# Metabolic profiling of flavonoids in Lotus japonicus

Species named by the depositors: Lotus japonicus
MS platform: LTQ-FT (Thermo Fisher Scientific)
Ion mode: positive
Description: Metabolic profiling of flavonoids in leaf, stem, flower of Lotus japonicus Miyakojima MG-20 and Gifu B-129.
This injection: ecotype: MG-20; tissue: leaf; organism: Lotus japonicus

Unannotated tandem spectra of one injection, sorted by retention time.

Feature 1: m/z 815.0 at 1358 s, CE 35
```text
- 242.0(10)
- 343.9(18)
- 345.9(19)
- 347.9(6)
- 437.9(84)
- 438.9(15)
- 439.9(100)
- 440.9(13)
- 441.9(30)
- 455.4(4)
- 455.7(4)
- 457.2(7)
- 457.6(6)
- 531.8(14)
- 533.9(17)
- 617.0(8)
- 618.9(7)
```

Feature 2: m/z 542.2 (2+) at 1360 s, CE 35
```text
- 281.1(7)
- 381.1(5)
- 411.5(100)
- 411.9(32)
- 736.2(6)
```

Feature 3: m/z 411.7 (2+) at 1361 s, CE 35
```text
- 231.5(14)
- 281.0(100)
- 282.0(5)
```

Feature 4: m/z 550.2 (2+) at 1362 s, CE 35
```text
- 418.5(9)
- 418.7(11)
- 419.5(100)
- 420.0(51)
- 576.9(26)
- 577.9(5)
```

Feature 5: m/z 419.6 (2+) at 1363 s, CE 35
```text
- 144.9(11)
- 162.5(6)
- 162.9(10)
- 234.8(5)
- 284.0(31)
- 288.9(12)
- 290.0(6)
- 370.0(17)
- 370.4(10)
- 383.3(11)
- 477.8(6)
- 478.0(6)
- 504.9(6)
- 574.9(7)
- 575.9(10)
- 576.9(100)
- 577.9(28)
- 578.9(12)
```

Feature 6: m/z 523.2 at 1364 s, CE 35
```text
- 324.9(100)
- 361.0(29)
- 393.1(42)
- 393.3(27)
- 422.8(28)
- 423.8(73)
- 424.1(45)
- 438.1(30)
- 446.7(28)
- 451.1(42)
- 452.1(26)
- 480.0(30)
- 490.5(29)
- 502.2(50)
- 504.9(39)
- 505.7(25)
- 511.6(58)
- 513.7(30)
```

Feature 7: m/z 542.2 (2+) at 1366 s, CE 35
```text
- 281.0(6)
- 411.5(100)
- 411.9(32)
- 412.5(5)
```

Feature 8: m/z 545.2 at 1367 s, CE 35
```text
- 284.0(100)
- 412.4(4)
- 412.9(7)
- 413.5(13)
```

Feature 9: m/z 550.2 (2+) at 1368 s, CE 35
```text
- 369.9(5)
- 418.4(13)
- 418.7(14)
- 419.6(100)
- 577.0(27)
- 577.9(6)
```

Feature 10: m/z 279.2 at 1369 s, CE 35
```text
- 144.9(18)
- 162.8(46)
- 180.0(100)
- 181.0(6)
- 234.3(4)
- 234.5(4)
- 234.8(18)
- 262.0(94)
- 263.0(11)
```

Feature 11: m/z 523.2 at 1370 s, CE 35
```text
- 261.1(9)
- 261.9(22)
- 262.1(21)
- 324.8(100)
- 361.1(18)
- 393.0(16)
- 393.6(11)
- 393.9(17)
- 421.3(14)
- 422.9(19)
- 423.4(75)
- 423.8(69)
- 452.2(17)
- 458.2(12)
- 488.7(10)
- 505.8(21)
- 507.3(11)
- 510.6(11)
```

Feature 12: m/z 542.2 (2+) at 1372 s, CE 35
```text
- 280.9(6)
- 379.1(4)
- 411.6(100)
- 412.4(6)
```

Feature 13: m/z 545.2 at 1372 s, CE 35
```text
- 284.1(100)
- 412.5(6)
- 413.0(12)
- 413.4(12)
```

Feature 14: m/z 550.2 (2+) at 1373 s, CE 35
```text
- 370.0(5)
- 418.5(10)
- 418.9(17)
- 419.6(100)
- 420.7(8)
- 577.0(23)
- 577.9(7)
```

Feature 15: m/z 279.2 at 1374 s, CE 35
```text
- 144.9(17)
- 162.9(47)
- 180.0(87)
- 181.0(6)
- 234.8(11)
- 261.9(100)
- 263.0(8)
```

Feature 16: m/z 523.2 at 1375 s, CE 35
```text
- 201.0(11)
- 261.9(18)
- 324.9(100)
- 391.0(15)
- 392.3(13)
- 393.2(11)
- 393.4(12)
- 394.0(11)
- 401.8(13)
- 423.4(63)
- 423.7(66)
- 424.0(59)
- 441.1(13)
- 442.5(22)
- 456.1(13)
- 461.6(16)
- 503.8(19)
- 504.1(23)
```

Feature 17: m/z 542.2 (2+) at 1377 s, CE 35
```text
- 281.0(5)
- 411.5(100)
```

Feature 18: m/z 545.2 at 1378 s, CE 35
```text
- 284.0(100)
- 412.6(10)
- 412.9(15)
- 413.5(22)
- 413.9(5)
```

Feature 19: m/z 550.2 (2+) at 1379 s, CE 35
```text
- 369.7(6)
- 418.4(11)
- 419.4(100)
- 420.0(48)
- 420.9(5)
- 576.8(19)
- 577.0(23)
- 578.0(7)
```

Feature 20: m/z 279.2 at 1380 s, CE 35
```text
- 144.9(16)
- 162.9(30)
- 179.9(99)
- 180.9(6)
- 234.7(10)
- 262.0(100)
- 263.0(11)
```

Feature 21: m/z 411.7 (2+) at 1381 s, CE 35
```text
- 231.5(11)
- 280.1(5)
- 281.0(100)
- 281.5(27)
- 282.0(7)
```

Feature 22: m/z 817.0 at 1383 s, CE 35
```text
- 242.0(5)
- 243.9(5)
- 244.1(5)
- 343.9(10)
- 345.9(14)
- 347.8(6)
- 348.1(4)
- 437.9(50)
- 439.0(11)
- 439.9(100)
- 440.9(17)
- 441.8(38)
- 457.6(5)
- 532.0(5)
- 533.9(13)
- 535.8(7)
- 619.0(6)
```

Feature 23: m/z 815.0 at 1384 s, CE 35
```text
- 241.9(12)
- 343.9(17)
- 345.9(14)
- 437.9(85)
- 438.9(14)
- 439.9(100)
- 440.9(11)
- 441.9(23)
- 455.1(6)
- 455.4(5)
- 455.6(4)
- 457.5(6)
- 531.7(10)
- 532.0(9)
- 533.8(15)
- 619.0(6)
```

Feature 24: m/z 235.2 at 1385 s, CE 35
```text
- 85.9(100)
- 86.9(5)
```

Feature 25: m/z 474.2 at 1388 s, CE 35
```text
- 327.1(100)
- 328.1(20)
- 345.0(19)
- 346.1(4)
- 456.0(16)
```

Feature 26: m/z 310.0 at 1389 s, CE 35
```text
- 176.9(11)
- 201.9(11)
- 202.9(6)
- 203.9(31)
- 208.0(7)
- 209.0(10)
- 210.0(7)
- 211.0(5)
- 244.0(29)
- 245.0(23)
- 246.0(66)
- 246.9(19)
- 267.0(7)
- 267.9(71)
- 268.8(5)
- 281.0(16)
- 281.9(100)
- 282.9(11)
```

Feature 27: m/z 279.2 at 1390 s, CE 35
```text
- 145.0(19)
- 162.8(41)
- 180.0(86)
- 180.9(6)
- 230.4(5)
- 234.7(10)
- 235.0(9)
- 236.9(11)
- 238.9(6)
- 244.1(5)
- 261.1(5)
- 262.0(100)
- 263.0(14)
```

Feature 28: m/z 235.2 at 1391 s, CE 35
```text
- 86.0(100)
- 87.0(7)
```

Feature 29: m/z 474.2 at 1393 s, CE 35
```text
- 327.1(100)
- 328.1(18)
- 345.0(23)
- 346.0(5)
- 456.0(15)
```

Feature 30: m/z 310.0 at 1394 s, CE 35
```text
- 176.9(8)
- 201.9(13)
- 203.0(5)
- 203.9(19)
- 208.0(7)
- 209.0(9)
- 210.0(6)
- 210.9(5)
- 243.9(28)
- 244.9(22)
- 245.9(68)
- 247.0(13)
- 266.8(7)
- 267.8(66)
- 268.8(7)
- 280.9(12)
- 281.9(100)
- 282.9(8)
```

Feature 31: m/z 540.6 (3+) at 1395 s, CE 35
```text
- 441.9(4)
- 475.2(4)
- 481.9(4)
- 491.1(17)
- 491.4(13)
- 491.7(10)
- 497.6(6)
- 498.2(5)
- 509.5(11)
- 509.9(10)
- 525.6(7)
- 526.1(5)
- 626.3(4)
- 679.8(5)
- 680.1(5)
- 736.2(100)
- 736.8(90)
- 737.8(6)
```

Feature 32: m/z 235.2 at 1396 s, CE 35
```text
- 85.9(100)
- 86.9(5)
```

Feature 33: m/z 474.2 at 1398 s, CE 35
```text
- 327.1(100)
- 328.1(17)
- 345.0(18)
- 456.1(15)
```

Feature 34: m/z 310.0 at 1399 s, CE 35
```text
- 174.9(6)
- 176.9(9)
- 201.9(15)
- 203.9(25)
- 208.1(6)
- 209.0(12)
- 210.0(9)
- 210.9(6)
- 243.9(32)
- 245.0(26)
- 246.0(69)
- 246.9(22)
- 266.8(8)
- 267.8(63)
- 268.8(9)
- 280.9(11)
- 281.9(100)
- 282.9(13)
```

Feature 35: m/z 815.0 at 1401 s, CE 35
```text
- 241.9(11)
- 341.9(4)
- 343.8(17)
- 345.9(17)
- 347.9(5)
- 437.8(87)
- 439.0(17)
- 439.8(100)
- 440.8(7)
- 441.9(24)
- 455.3(5)
- 455.7(4)
- 457.5(6)
- 531.9(15)
- 533.9(14)
- 618.9(4)
- 619.1(4)
```

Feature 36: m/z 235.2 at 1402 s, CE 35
```text
- 86.0(100)
- 86.9(6)
```

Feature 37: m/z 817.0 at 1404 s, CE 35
```text
- 242.0(6)
- 244.0(4)
- 343.9(9)
- 345.8(15)
- 347.8(6)
- 437.9(35)
- 438.9(11)
- 439.9(100)
- 440.9(14)
- 441.8(43)
- 442.9(5)
- 443.9(5)
- 457.4(5)
- 534.0(10)
- 535.9(5)
- 619.0(6)
```

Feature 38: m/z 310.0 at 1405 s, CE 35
```text
- 175.0(6)
- 176.8(7)
- 201.7(10)
- 201.9(10)
- 203.9(21)
- 209.0(10)
- 210.0(8)
- 243.9(28)
- 244.9(17)
- 246.0(56)
- 246.9(17)
- 266.9(8)
- 267.8(60)
- 268.8(6)
- 280.9(13)
- 282.0(100)
- 282.8(7)
- 283.0(9)
```

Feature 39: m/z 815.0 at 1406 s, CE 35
```text
- 242.0(10)
- 343.9(17)
- 345.9(17)
- 437.9(85)
- 438.9(16)
- 439.9(100)
- 440.9(13)
- 441.9(27)
- 455.4(5)
- 455.7(5)
- 457.2(6)
- 457.6(5)
- 531.8(13)
- 533.0(4)
- 533.8(17)
- 535.9(5)
- 617.0(6)
- 619.0(5)
```

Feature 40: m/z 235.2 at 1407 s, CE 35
```text
- 85.9(100)
- 86.9(5)
```

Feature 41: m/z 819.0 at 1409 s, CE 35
```text
- 241.9(6)
- 244.0(7)
- 343.9(6)
- 345.8(15)
- 347.9(12)
- 437.9(16)
- 438.9(5)
- 439.9(100)
- 440.9(17)
- 441.9(82)
- 442.8(12)
- 443.9(17)
- 457.4(7)
- 459.7(5)
- 533.9(12)
- 535.8(11)
- 621.1(5)
- 786.4(5)
```

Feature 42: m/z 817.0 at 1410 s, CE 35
```text
- 241.9(7)
- 343.9(11)
- 345.9(20)
- 347.9(6)
- 437.9(39)
- 438.9(7)
- 439.9(100)
- 440.9(19)
- 441.9(44)
- 443.0(5)
- 443.8(5)
- 457.4(7)
- 457.7(6)
- 531.9(6)
- 533.8(13)
- 535.6(6)
- 535.8(5)
- 536.0(5)
```

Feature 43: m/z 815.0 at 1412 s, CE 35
```text
- 241.9(10)
- 244.0(7)
- 341.8(4)
- 343.9(14)
- 345.0(5)
- 345.9(13)
- 437.9(88)
- 438.9(23)
- 439.8(100)
- 440.8(9)
- 441.0(9)
- 441.9(25)
- 457.4(9)
- 457.7(6)
- 531.9(15)
- 533.9(19)
- 617.0(6)
- 619.0(9)
```

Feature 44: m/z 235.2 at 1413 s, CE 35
```text
- 85.9(100)
- 87.0(5)
```

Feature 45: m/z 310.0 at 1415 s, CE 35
```text
- 176.9(9)
- 201.9(17)
- 203.9(26)
- 208.0(4)
- 209.0(12)
- 210.0(5)
- 243.9(33)
- 245.0(20)
- 246.0(75)
- 247.0(17)
- 266.9(8)
- 267.8(62)
- 268.9(8)
- 280.9(15)
- 281.9(100)
- 283.0(12)
```

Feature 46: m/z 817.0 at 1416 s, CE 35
```text
- 241.9(8)
- 343.9(10)
- 345.9(17)
- 348.0(9)
- 437.8(42)
- 438.9(9)
- 439.9(100)
- 440.9(13)
- 441.9(41)
- 443.8(6)
- 457.1(4)
- 457.3(6)
- 457.6(5)
- 531.9(6)
- 533.9(14)
- 535.9(5)
- 618.9(7)
- 619.1(5)
```

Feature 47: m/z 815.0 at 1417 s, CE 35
```text
- 241.9(13)
- 244.1(5)
- 343.9(20)
- 345.9(26)
- 347.9(6)
- 437.9(74)
- 438.9(21)
- 439.9(100)
- 440.9(8)
- 441.8(32)
- 455.4(6)
- 455.6(5)
- 457.4(7)
- 531.8(10)
- 533.8(19)
- 617.1(6)
- 619.0(5)
- 619.2(5)
```

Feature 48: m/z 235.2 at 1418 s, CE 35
```text
- 85.9(100)
- 86.9(6)
```

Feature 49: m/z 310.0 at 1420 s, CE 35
```text
- 174.9(5)
- 176.9(11)
- 201.9(12)
- 202.9(5)
- 203.9(26)
- 208.0(5)
- 208.9(11)
- 239.8(4)
- 244.0(38)
- 245.0(16)
- 246.0(69)
- 247.0(22)
- 266.8(4)
- 267.9(70)
- 268.9(6)
- 281.0(14)
- 281.9(100)
- 282.9(13)
```

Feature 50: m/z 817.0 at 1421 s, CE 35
```text
- 241.9(6)
- 242.1(6)
- 343.9(11)
- 345.9(17)
- 347.7(6)
- 347.8(6)
- 437.9(50)
- 438.8(7)
- 439.0(8)
- 439.9(100)
- 440.9(17)
- 441.9(46)
- 457.3(6)
- 457.6(5)
- 533.9(15)
- 534.9(5)
- 619.0(7)
- 736.2(5)
```

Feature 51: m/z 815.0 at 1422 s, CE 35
```text
- 241.8(9)
- 242.0(9)
- 343.9(19)
- 345.9(18)
- 437.9(94)
- 438.7(7)
- 439.0(18)
- 439.9(100)
- 440.9(13)
- 441.9(28)
- 455.3(8)
- 455.5(10)
- 457.5(9)
- 457.8(6)
- 531.9(12)
- 533.8(18)
- 534.1(14)
- 619.0(8)
```

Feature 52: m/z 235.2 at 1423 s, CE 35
```text
- 86.0(100)
- 87.0(7)
```

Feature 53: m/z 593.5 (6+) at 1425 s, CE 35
```text
- 244.9(5)
- 566.2(11)
- 566.5(11)
- 567.0(4)
- 584.3(4)
- 651.0(5)
- 655.7(5)
- 659.2(14)
- 659.4(13)
- 659.7(11)
- 660.0(7)
- 663.1(100)
- 707.7(62)
- 708.7(6)
- 771.9(4)
```

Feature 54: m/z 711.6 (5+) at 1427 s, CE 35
```text
- 650.9(35)
- 651.3(32)
- 662.9(88)
- 663.3(63)
- 663.7(30)
- 684.8(28)
- 685.2(50)
- 685.6(38)
- 699.5(25)
- 828.4(100)
- 828.9(56)
- 829.3(26)
- 942.8(30)
- 943.1(42)
- 943.3(43)
- 943.6(35)
- 943.8(27)
- 956.4(21)
```

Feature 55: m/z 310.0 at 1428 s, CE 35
```text
- 174.9(5)
- 176.8(8)
- 201.9(12)
- 203.9(27)
- 207.9(7)
- 209.0(6)
- 211.0(6)
- 224.9(4)
- 244.0(30)
- 245.0(22)
- 246.0(58)
- 247.0(18)
- 267.0(5)
- 267.8(57)
- 268.9(6)
- 280.9(14)
- 281.9(100)
- 282.9(14)
```

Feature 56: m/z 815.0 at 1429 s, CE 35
```text
- 242.0(10)
- 343.9(16)
- 345.8(13)
- 346.0(14)
- 437.9(79)
- 438.9(16)
- 439.9(100)
- 440.8(6)
- 441.0(9)
- 441.9(22)
- 455.5(8)
- 457.5(7)
- 531.7(6)
- 532.0(8)
- 533.9(12)
- 617.0(5)
- 619.0(6)
- 712.3(7)
```

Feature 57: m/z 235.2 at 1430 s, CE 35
```text
- 85.9(100)
- 86.9(5)
```

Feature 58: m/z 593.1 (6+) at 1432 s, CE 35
```text
- 245.0(7)
- 364.5(4)
- 566.2(16)
- 566.8(6)
- 567.3(5)
- 571.2(5)
- 581.4(5)
- 581.8(7)
- 584.5(4)
- 651.5(5)
- 655.8(5)
- 659.5(29)
- 662.9(95)
- 663.3(100)
- 664.4(5)
- 707.3(70)
- 707.6(72)
- 707.9(58)
```

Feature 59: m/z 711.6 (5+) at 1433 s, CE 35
```text
- 651.0(52)
- 663.0(100)
- 663.5(37)
- 664.0(19)
- 685.1(53)
- 685.5(42)
- 699.3(24)
- 758.7(18)
- 772.4(20)
- 828.4(85)
- 828.8(73)
- 829.4(17)
- 942.7(25)
- 943.1(50)
- 943.6(46)
- 955.9(17)
- 956.9(18)
- 1029.1(22)
```

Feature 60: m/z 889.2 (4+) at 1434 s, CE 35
```text
- 828.4(100)
- 828.9(40)
- 829.1(36)
- 855.9(20)
- 856.1(26)
- 856.4(28)
- 856.9(17)
- 868.4(16)
- 991.2(15)
- 991.3(19)
- 991.9(19)
- 1028.8(16)
- 1029.2(29)
- 1029.6(35)
- 1072.8(17)
- 1073.4(20)
- 1137.4(17)
- 1138.1(16)
```

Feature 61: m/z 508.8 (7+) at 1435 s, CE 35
```text
- 495.1(6)
- 498.7(6)
- 520.9(5)
- 521.2(5)
- 549.8(11)
- 550.2(7)
- 552.7(100)
- 553.5(7)
- 566.1(8)
- 566.3(8)
- 566.6(6)
- 707.9(4)
```

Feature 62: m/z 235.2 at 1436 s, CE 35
```text
- 85.9(100)
- 86.9(5)
```

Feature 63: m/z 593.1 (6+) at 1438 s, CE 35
```text
- 244.9(6)
- 245.1(7)
- 364.6(7)
- 484.2(9)
- 566.3(42)
- 566.9(12)
- 659.2(14)
- 659.4(21)
- 659.7(33)
- 660.0(12)
- 663.0(100)
- 663.4(86)
- 707.4(74)
- 707.7(58)
- 708.0(60)
- 708.5(16)
- 708.8(8)
- 772.1(8)
```

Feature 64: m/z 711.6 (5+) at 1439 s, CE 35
```text
- 650.7(44)
- 651.3(37)
- 662.7(64)
- 663.1(88)
- 663.4(87)
- 681.6(38)
- 685.2(70)
- 685.8(31)
- 828.4(100)
- 828.9(56)
- 829.1(50)
- 943.0(72)
- 943.4(76)
- 944.0(46)
- 956.0(28)
- 956.4(26)
- 956.8(27)
- 1029.4(26)
```

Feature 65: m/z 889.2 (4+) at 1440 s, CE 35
```text
- 824.3(24)
- 828.4(94)
- 828.8(100)
- 856.3(62)
- 856.6(58)
- 867.8(27)
- 868.0(25)
- 991.5(24)
- 1028.9(31)
- 1029.1(42)
- 1029.4(50)
- 1030.0(22)
- 1073.5(28)
- 1073.7(26)
- 1073.9(25)
- 1137.1(28)
- 1137.5(33)
- 1138.0(28)
```

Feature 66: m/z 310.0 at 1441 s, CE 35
```text
- 174.9(6)
- 176.8(6)
- 201.9(12)
- 203.8(17)
- 208.9(9)
- 210.1(8)
- 244.0(30)
- 245.0(24)
- 246.0(58)
- 246.8(14)
- 247.0(14)
- 266.7(7)
- 266.9(7)
- 267.8(64)
- 268.9(7)
- 280.9(10)
- 281.9(100)
- 282.9(9)
```

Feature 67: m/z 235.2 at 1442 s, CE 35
```text
- 85.9(100)
- 86.9(5)
```

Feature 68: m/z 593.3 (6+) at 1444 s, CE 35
```text
- 217.0(5)
- 244.9(4)
- 245.1(6)
- 484.2(5)
- 566.1(22)
- 566.5(21)
- 567.1(4)
- 568.5(6)
- 582.2(4)
- 650.9(6)
- 655.8(5)
- 659.4(24)
- 663.1(100)
- 664.1(6)
- 707.7(76)
- 708.3(18)
- 708.6(12)
- 799.7(5)
```

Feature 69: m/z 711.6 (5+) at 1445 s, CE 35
```text
- 650.9(45)
- 651.2(28)
- 663.0(100)
- 663.4(68)
- 685.1(60)
- 685.3(53)
- 685.6(35)
- 685.8(25)
- 801.5(23)
- 828.3(75)
- 828.7(73)
- 829.1(54)
- 942.7(36)
- 943.1(58)
- 943.4(61)
- 943.7(45)
- 955.9(33)
- 956.2(25)
```

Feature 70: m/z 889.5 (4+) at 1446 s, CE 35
```text
- 824.1(21)
- 828.1(42)
- 828.3(66)
- 828.7(100)
- 829.1(44)
- 856.2(49)
- 856.8(27)
- 867.3(15)
- 867.7(17)
- 868.1(20)
- 991.7(17)
- 1028.8(36)
- 1029.0(35)
- 1029.6(44)
- 1030.1(22)
- 1073.0(21)
- 1073.5(25)
- 1137.5(27)
```

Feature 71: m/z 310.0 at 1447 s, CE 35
```text
- 146.9(7)
- 174.8(6)
- 175.0(5)
- 176.9(9)
- 201.9(16)
- 203.9(20)
- 207.9(8)
- 209.0(10)
- 210.0(5)
- 243.9(30)
- 245.0(19)
- 246.0(65)
- 246.9(14)
- 267.8(55)
- 268.8(6)
- 280.9(17)
- 281.9(100)
- 283.0(11)
```

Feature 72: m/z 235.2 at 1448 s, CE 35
```text
- 86.0(100)
- 87.0(4)
```

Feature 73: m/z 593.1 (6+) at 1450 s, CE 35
```text
- 245.0(8)
- 484.2(6)
- 566.2(26)
- 566.5(20)
- 566.9(7)
- 580.1(6)
- 651.3(6)
- 656.0(7)
- 659.5(22)
- 662.9(96)
- 663.2(100)
- 707.3(39)
- 707.6(48)
- 707.9(57)
- 708.5(17)
- 708.9(7)
- 772.1(6)
- 772.6(6)
```

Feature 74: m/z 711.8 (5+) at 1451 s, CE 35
```text
- 651.1(50)
- 662.9(87)
- 663.1(72)
- 663.5(33)
- 684.8(41)
- 685.0(46)
- 685.3(53)
- 685.7(39)
- 685.9(25)
- 828.4(100)
- 828.7(75)
- 829.0(64)
- 942.7(34)
- 943.1(79)
- 943.4(46)
- 943.8(33)
- 955.9(34)
- 956.5(28)
```
